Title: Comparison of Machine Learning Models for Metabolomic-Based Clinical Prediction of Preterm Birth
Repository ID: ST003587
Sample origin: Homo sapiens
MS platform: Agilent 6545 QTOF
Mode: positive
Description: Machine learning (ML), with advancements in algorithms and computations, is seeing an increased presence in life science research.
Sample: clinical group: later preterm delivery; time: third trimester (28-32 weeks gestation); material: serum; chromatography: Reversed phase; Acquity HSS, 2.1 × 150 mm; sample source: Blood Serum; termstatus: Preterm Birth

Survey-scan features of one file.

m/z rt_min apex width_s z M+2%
163.073 4.15 8.5e2 3 - -
241.104 4.16 1.5e3 4 - -
189.050 4.16 4.8e2 2 - -
201.109 4.16 4.6e2 5 - -
263.139 4.16 3.8e2 3 - -
67.996 4.16 3.2e2 4 - -
221.128 4.17 7.2e2 3 - -
200.164 4.17 6.5e2 4 - -
167.067 4.17 4.6e2 6 - -
257.099 4.17 4.2e2 2 - -
265.120 4.18 1.2e3 6 - -
287.100 4.18 1.1e3 3 - -
213.072 4.18 9.7e2 3 - -
253.154 4.18 6.9e2 4 - -
446.225 4.18 4.3e2 3 - -
165.052 4.18 4.0e2 2 - -
275.138 4.19 4.0e2 2 - -
558.242 4.19 3.9e2 2 - -
131.001 4.19 3.5e2 5 - -
372.498 4.19 1.0e3 3 3 -
550.260 4.19 9.0e2 3 2 -
105.033 4.19 4.9e2 4 - -
509.272 4.19 4.3e2 17 - -
160.133 4.20 1.7e3 3 - -
333.149 4.20 1.0e3 3 - -
114.128 4.20 6.5e2 3 - -
345.179 4.20 3.9e2 5 - -
214.917 4.20 3.6e2 40 - -
291.168 4.21 9.3e2 6 - -
197.115 4.21 6.0e2 5 - -
350.206 4.21 4.9e2 2 - -
116.550 4.22 4.6e2 4 - -
345.082 4.22 4.1e2 2 - -
193.143 4.22 1.4e3 5 - -
213.012 4.22 6.6e2 3 - -
407.187 4.22 6.1e2 2 - -
285.130 4.22 3.4e2 4 - -
231.099 4.22 3.3e2 1 - -
225.074 4.22 3.2e2 2 - -
269.135 4.23 1.1e3 4 - -
123.080 4.23 4.3e2 4 - -
636.763 4.23 3.4e2 2 - -
402.863 4.24 1.6e3 4 3 -
622.763 4.24 1.3e3 3 2 -
340.259 4.24 1.2e3 3 - -
504.778 4.24 4.1e2 6 - -
420.500 4.24 4.0e2 2 - -
513.303 4.24 3.7e2 2 - -
659.360 4.24 3.2e2 2 - -
312.136 4.24 1.1e3 4 - -
420.835 4.24 9.6e2 3 3 -
625.771 4.24 7.8e2 3 2 -
610.319 4.24 4.9e2 6 - -
633.753 4.24 4.5e2 2 - -
706.395 4.24 4.0e2 8 - -
197.079 4.24 3.2e2 2 - -
166.086 4.24 3.2e2 3 - -
626.350 4.25 1.4e3 16 1 -
521.749 4.25 1.1e3 3 - -
217.098 4.25 7.6e2 3 - -
353.491 4.26 1.5e3 3 3 -
670.376 4.26 9.2e2 5 - -
529.730 4.26 6.4e2 2 - -
812.457 4.26 5.7e2 5 - -
876.482 4.26 3.7e2 8 - -
532.739 4.26 3.7e2 2 - -
287.146 4.26 3.6e2 2 - -
686.807 4.26 1.5e3 4 2 -
705.392 4.26 1.1e3 9 - -
635.351 4.26 1.0e3 6 - -
765.415 4.26 5.9e2 8 - -
697.798 4.26 5.8e2 3 - -
612.334 4.26 3.3e2 4 - -
347.899 4.27 1.4e3 3 - -
450.881 4.27 1.1e3 4 3 -
229.104 4.27 1.1e3 11 - -
326.141 4.27 8.0e2 3 - -
694.789 4.27 6.0e2 3 - -
522.250 4.27 5.8e2 4 - -
278.099 4.27 5.8e2 6 - -
580.314 4.27 4.0e2 5 - -
559.309 4.27 3.8e2 4 - -
463.529 4.27 1.8e3 3 3 -
811.455 4.27 1.3e3 5 - -
303.156 4.27 9.3e2 4 - -
434.518 4.27 9.1e2 3 3 -
207.063 4.27 5.2e2 10 - -
468.853 4.27 4.8e2 2 - -
723.403 4.27 4.7e2 8 - -
258.170 4.27 4.0e2 2 - -
253.141 4.27 3.7e2 2 - -
358.815 4.27 3.2e2 3 - -
557.294 4.27 3.1e2 7 - -
643.290 4.28 1.1e3 2 2 -
348.150 4.28 8.7e2 4 - -
636.351 4.28 6.0e2 8 - -
421.870 4.28 5.3e2 3 3 -
768.847 4.28 4.9e2 4 - -
654.372 4.28 3.4e2 4 - -
668.361 4.28 3.4e2 8 - -
223.144 4.28 1.4e3 3 - -
203.138 4.28 7.1e2 3 - -
364.222 4.28 6.1e2 16 - -
177.052 4.28 5.6e2 5 - -
450.744 4.28 5.5e2 13 - -
372.220 4.28 4.7e2 6 - -
326.393 4.28 4.1e2 2 - -
505.273 4.28 4.0e2 20 - -
314.217 4.29 9.9e2 3 - -
297.189 4.29 4.1e2 2 - -
169.085 4.29 6.3e2 6 - -
208.095 4.29 6.1e2 3 - -
769.349 4.29 4.5e2 2 - -
245.135 4.30 6.7e2 4 - -
273.130 4.30 4.3e2 4 - -
635.848 4.30 4.1e2 6 - -
69.495 4.30 3.3e2 6 - -
238.180 4.31 1.9e3 4 - -
191.068 4.31 1.1e3 3 - -
441.738 4.31 7.1e2 12 2 -
227.089 4.31 6.9e2 4 - -
194.115 4.31 1.2e3 3 - -
363.198 4.32 1.7e3 4 - -
432.279 4.32 9.9e2 3 - -
552.314 4.32 7.4e2 7 - -
224.126 4.32 6.0e2 7 - -
254.175 4.32 3.4e2 1 - -
400.219 4.32 7.7e2 15 - -
313.152 4.32 3.7e2 2 - -
275.137 4.33 5.2e2 4 - -
167.013 4.33 3.9e2 23 - -
737.418 4.33 1.1e3 13 1 -
456.247 4.33 9.1e2 4 - -
196.050 4.34 1.1e3 4 - -
781.444 4.34 7.0e2 11 - -
165.102 4.34 6.3e2 3 - -
251.125 4.34 1.1e3 4 - -
755.311 4.34 8.3e2 3 2 -
386.204 4.34 7.1e2 4 - -
214.106 4.34 5.6e2 3 - -
125.071 4.34 5.1e2 3 - -
763.293 4.34 5.1e2 3 2 -
198.046 4.34 4.9e2 2 - -
923.526 4.34 4.8e2 9 - -
263.149 4.34 3.9e2 2 - -
380.900 4.34 3.7e2 2 - -
766.300 4.34 3.6e2 2 - -
376.906 4.35 1.7e3 3 - -
752.303 4.35 1.1e3 3 2 -
507.195 4.35 8.7e2 3 3 -
496.549 4.35 6.1e2 3 3 -
529.297 4.35 4.2e2 17 - -
620.340 4.35 4.0e2 13 - -
506.860 4.35 3.5e2 2 - -
779.429 4.35 3.4e2 4 - -
100.076 4.35 3.4e2 2 - -
514.520 4.35 3.2e2 2 - -
560.312 4.35 5.1e2 12 2 -
380.649 4.35 4.8e2 3 - -
527.282 4.35 4.1e2 5 - -
269.161 4.35 4.0e2 2 - -
691.381 4.35 3.5e2 4 - -
98.096 4.35 3.2e2 2 - -
377.158 4.36 6.9e2 3 - -
597.822 4.36 3.2e2 8 - -
139.075 4.37 1.0e3 6 - -
989.564 4.37 8.1e2 12 1 -
746.419 4.37 5.6e2 5 1 -
583.310 4.37 4.0e2 3 - -
892.512 4.37 3.7e2 14 - -
545.268 4.37 3.5e2 3 - -
430.746 4.37 3.2e2 5 - -
825.468 4.37 3.2e2 4 - -
420.258 4.37 3.1e2 8 - -
506.277 4.37 8.7e2 14 2 -
114.091 4.37 5.2e2 5 - -
243.120 4.37 3.5e2 9 - -
303.167 4.38 5.4e2 13 - -
721.389 4.38 3.5e2 4 - -
333.151 4.38 3.3e2 2 - -
555.312 4.38 3.3e2 13 - -
248.126 4.38 8.6e2 3 - -
217.099 4.38 5.5e2 3 - -
246.023 4.38 5.1e2 2 - -
285.130 4.38 3.2e2 9 - -
666.380 4.38 3.1e2 13 - -
253.104 4.39 1.8e3 8 - -
303.141 4.39 1.5e3 6 - -
166.123 4.39 6.0e2 3 - -
816.460 4.39 5.4e2 12 - -
419.757 4.39 5.6e2 11 - -
615.844 4.39 3.1e2 3 - -
235.070 4.40 5.3e2 3 - -
377.176 4.40 6.0e2 4 - -
161.057 4.40 4.5e2 2 - -
239.089 4.41 1.2e3 7 - -
403.238 4.41 5.5e2 5 - -
451.214 4.41 4.3e2 2 - -
223.094 4.42 1.6e3 8 - -
739.329 4.42 8.2e2 4 2 -
115.961 4.42 3.6e2 17 - -
848.487 4.42 5.3e2 33 1 -
528.290 4.42 4.3e2 15 - -
427.755 4.42 3.8e2 5 - -
497.272 4.43 1.7e3 19 - -
477.306 4.43 1.4e3 10 1 -
609.789 4.43 1.0e3 3 2 -
169.120 4.43 5.7e2 3 - -
475.792 4.43 3.8e2 9 - -
69.070 4.43 4.7e2 2 - -
231.089 4.43 4.3e2 2 - -
109.101 4.43 4.1e2 3 - -
90.976 4.43 3.7e2 14 - -
183.101 4.43 3.7e2 6 - -
584.325 4.43 3.1e2 15 - -
300.180 4.43 3.1e2 2 - -
225.073 4.44 6.5e2 5 - -
709.409 4.44 4.2e2 5 - -
663.382 4.44 3.7e2 10 - -
420.732 4.44 3.6e2 2 - -
516.758 4.44 8.1e2 3 2 -
394.167 4.44 3.5e2 2 - -
498.276 4.45 5.4e2 17 - -
486.280 4.45 4.7e2 14 2 -
263.115 4.45 4.3e2 3 - -
279.120 4.45 3.4e2 2 - -
248.125 4.45 7.7e2 3 - -
583.824 4.45 4.9e2 12 - -
494.275 4.46 3.7e2 5 - -
91.006 4.46 3.5e2 8 - -
253.153 4.46 3.2e2 3 - -
193.084 4.47 9.7e2 6 - -
191.068 4.47 8.5e2 3 - -
257.099 4.47 6.4e2 4 - -
285.130 4.47 6.1e2 4 - -
69.495 4.47 3.9e2 15 - -
258.131 4.47 8.1e2 6 - -
476.304 4.47 6.4e2 3 - -
562.313 4.47 5.8e2 14 - -
222.110 4.47 3.7e2 3 - -
749.418 4.47 3.5e2 6 - -
276.140 4.47 3.2e2 3 - -
181.084 4.47 3.2e2 4 - -
448.746 4.47 3.1e2 3 - -
254.174 4.47 3.1e2 3 - -
497.774 4.48 8.7e2 12 - -
553.308 4.48 1.2e3 13 - -
212.118 4.48 6.6e2 3 - -
511.287 4.48 5.7e2 21 1 -
407.224 4.49 9.5e2 4 - -
561.811 4.49 8.9e2 14 - -
341.216 4.49 6.2e2 3 - -
567.317 4.49 4.4e2 7 - -
251.088 4.49 4.0e2 6 - -
179.068 4.49 3.9e2 4 - -
175.131 4.49 3.9e2 4 - -
207.099 4.49 3.4e2 9 - -
504.279 4.49 4.9e2 18 2 -
101.059 4.49 3.7e2 5 - -
475.290 4.50 5.8e2 14 - -
483.286 4.50 4.7e2 8 - -
126.091 4.50 4.2e2 4 - -
240.180 4.50 4.2e2 2 - -
241.104 4.50 1.7e3 4 - -
344.194 4.50 4.9e2 5 - -
130.966 4.50 3.9e2 66 - -
731.408 4.50 3.8e2 11 - -
289.152 4.50 3.7e2 2 - -
552.806 4.51 1.6e3 12 - -
874.502 4.51 9.4e2 19 - -
120.081 4.51 6.3e2 5 - -
254.136 4.51 5.5e2 3 - -
175.075 4.51 4.6e2 4 - -
258.242 4.51 3.8e2 3 - -
530.824 4.52 5.4e2 11 - -
329.156 4.52 4.9e2 6 - -
420.733 4.52 3.7e2 6 - -
542.315 4.52 3.1e2 5 - -
567.328 4.52 5.9e2 10 - -
256.190 4.52 3.8e2 6 - -
639.860 4.53 4.3e2 12 - -
192.100 4.54 1.3e3 3 - -
553.810 4.54 5.5e2 12 - -
214.918 4.54 3.3e2 10 - -
566.330 4.54 1.6e3 10 - -
985.569 4.54 6.3e2 19 - -
541.815 4.54 5.1e2 13 - -
623.353 4.54 3.8e2 7 - -
608.842 4.55 1.1e3 12 - -
514.306 4.55 7.9e2 10 - -
166.086 4.55 4.9e2 3 - -
639.358 4.56 5.4e2 14 - -
531.325 4.56 3.7e2 10 - -
777.448 4.56 3.4e2 3 - -
386.203 4.56 1.7e3 4 1 -
248.125 4.56 1.6e3 3 - -
210.110 4.56 9.1e2 3 - -
229.105 4.56 6.7e2 7 - -
617.847 4.56 6.0e2 11 - -
170.117 4.56 4.0e2 5 - -
295.115 4.56 3.9e2 10 - -
597.850 4.56 3.1e2 2 - -
253.141 4.57 5.3e2 7 - -
269.099 4.57 4.9e2 5 - -
152.070 4.57 3.4e2 3 - -
67.996 4.57 3.1e2 3 - -
608.340 4.58 1.8e3 15 1 -
294.691 4.58 6.4e2 4 - -
249.110 4.58 4.8e2 3 - -
588.374 4.58 1.4e3 4 1 -
617.345 4.58 9.8e2 13 - -
224.128 4.58 6.7e2 4 - -
559.814 4.58 5.1e2 15 - -
358.209 4.59 1.1e3 4 - -
313.663 4.59 4.4e2 5 - -
217.143 4.59 4.3e2 4 - -
123.080 4.59 3.3e2 2 - -
664.376 4.60 1.1e3 12 - -
476.268 4.60 5.7e2 15 - -
520.331 4.60 4.8e2 3 - -
129.090 4.60 3.5e2 6 - -
605.342 4.60 3.3e2 6 - -
196.096 4.60 5.6e2 4 - -
402.235 4.61 1.1e3 3 - -
212.072 4.61 6.9e2 4 - -
875.503 4.61 5.7e2 21 - -
616.342 4.61 5.5e2 18 - -
199.131 4.61 8.3e2 3 - -
586.358 4.61 5.9e2 8 - -
986.570 4.61 4.5e2 20 - -
597.348 4.61 4.4e2 9 - -
663.875 4.62 1.3e3 13 - -
347.166 4.62 9.4e2 7 - -
128.107 4.62 6.3e2 5 - -
481.275 4.62 4.4e2 5 - -
227.088 4.62 3.6e2 3 - -
214.917 4.63 3.3e2 4 - -
929.544 4.63 1.3e3 12 1 -
331.210 4.63 5.2e2 3 - -
309.130 4.63 3.7e2 3 - -
209.078 4.64 8.6e2 6 - -
211.143 4.64 8.5e2 3 - -
673.381 4.64 6.6e2 14 2 -
664.878 4.64 5.7e2 15 - -
150.089 4.64 5.6e2 5 - -
532.302 4.64 5.6e2 12 - -
58.065 4.64 4.8e2 2 - -
694.892 4.64 4.7e2 15 - -
239.070 4.64 4.3e2 3 - -
239.088 4.64 1.2e3 3 - -
117.549 4.64 7.9e2 3 - -
453.341 4.64 7.6e2 3 - -
451.250 4.64 5.0e2 3 - -
641.891 4.64 4.1e2 10 - -
476.769 4.64 3.8e2 12 - -
225.073 4.65 1.2e3 4 - -
615.347 4.65 6.7e2 13 - -
469.277 4.65 5.3e2 6 - -
221.078 4.65 4.5e2 3 - -
652.883 4.65 3.4e2 9 - -
931.540 4.65 3.2e2 10 - -
695.393 4.66 4.0e2 16 - -
183.063 4.67 1.1e3 4 - -
385.242 4.67 5.1e2 3 - -
329.156 4.67 4.1e2 4 - -
660.874 4.67 3.4e2 5 - -
642.392 4.67 3.2e2 11 - -
378.217 4.68 5.5e2 6 - -
708.413 4.68 3.4e2 8 - -
233.114 4.68 4.0e2 3 - -
400.219 4.68 3.5e2 3 - -
531.801 4.69 6.7e2 13 - -
699.441 4.69 5.0e2 13 - -
205.044 4.69 4.2e2 3 - -
653.382 4.69 3.1e2 6 - -
719.408 4.69 1.5e3 13 2 -
286.237 4.69 1.1e3 3 - -
283.151 4.69 1.1e3 6 - -
670.881 4.69 6.5e2 13 1 -
350.225 4.69 6.2e2 10 2 -
623.352 4.69 4.1e2 6 - -
251.125 4.70 1.1e3 12 - -
672.879 4.70 8.3e2 14 - -
471.195 4.70 7.6e2 4 - -
273.129 4.70 6.1e2 6 - -
622.355 4.70 5.1e2 20 - -
169.086 4.70 3.7e2 2 - -
369.198 4.70 3.2e2 4 - -
163.549 4.70 1.1e3 3 - -
728.413 4.70 1.1e3 12 - -
217.143 4.70 9.0e2 2 - -
261.156 4.70 8.3e2 3 - -
189.050 4.70 4.9e2 4 - -
615.849 4.70 4.3e2 14 - -
250.144 4.70 3.5e2 3 - -
267.120 4.71 1.8e3 4 - -
229.107 4.71 1.5e3 3 - -
211.058 4.71 5.8e2 3 - -
397.158 4.71 4.4e2 7 - -
291.080 4.71 3.7e2 2 - -
